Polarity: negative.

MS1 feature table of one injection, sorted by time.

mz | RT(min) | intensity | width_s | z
860.614 | 17.13 | 3.6e1 | 5 | -
468.334 | 17.13 | 2.8e1 | 3 | -
953.665 | 17.13 | 2.6e1 | 4 | -
1440.030 | 17.14 | 5.5e1 | 13 | -
577.449 | 17.14 | 4.2e1 | 5 | -
805.616 | 17.14 | 4.2e1 | 3 | -
846.607 | 17.14 | 3.5e1 | 6 | -
1147.789 | 17.14 | 2.8e1 | 4 | -
1183.837 | 17.14 | 2.7e1 | 6 | -
1061.761 | 17.14 | 2.7e1 | 5 | -
947.664 | 17.14 | 2.4e1 | 4 | -
1170.839 | 17.14 | 2.3e1 | 7 | -
201.858 | 17.14 | 2.3e1 | 5 | -
1036.770 | 17.15 | 6.2e1 | 14 | -
927.679 | 17.15 | 4.2e1 | 9 | -
957.696 | 17.15 | 4.2e1 | 6 | -
1005.721 | 17.15 | 3.0e1 | 3 | -
264.168 | 17.15 | 1.8e1 | 5 | -
577.437 | 17.16 | 3.8e1 | 4 | -
714.521 | 17.16 | 3.5e1 | 5 | -
728.493 | 17.16 | 2.6e1 | 7 | -
928.707 | 17.16 | 2.5e1 | 7 | -
137.893 | 17.16 | 2.1e1 | 3 | -
325.182 | 17.16 | 1.8e1 | 9 | -
485.288 | 17.17 | 6.0e1 | 5 | -
1066.785 | 17.17 | 5.0e1 | 5 | -
926.691 | 17.17 | 4.1e1 | 4 | -
349.237 | 17.17 | 3.8e1 | 14 | -
942.722 | 17.17 | 3.4e1 | 4 | -
1052.754 | 17.17 | 2.8e1 | 4 | -
949.673 | 17.17 | 2.7e1 | 5 | -
1038.761 | 17.17 | 2.2e1 | 6 | -
155.864 | 17.17 | 1.4e1 | 4 | -
905.670 | 17.17 | 3.5e1 | 9 | -
920.660 | 17.17 | 2.3e1 | 4 | -
995.749 | 17.17 | 2.2e1 | 6 | -
842.602 | 17.17 | 1.4e1 | 5 | -
932.678 | 17.18 | 4.7e1 | 16 | 1
925.701 | 17.19 | 5.1e1 | 5 | -
883.643 | 17.19 | 3.2e1 | 5 | -
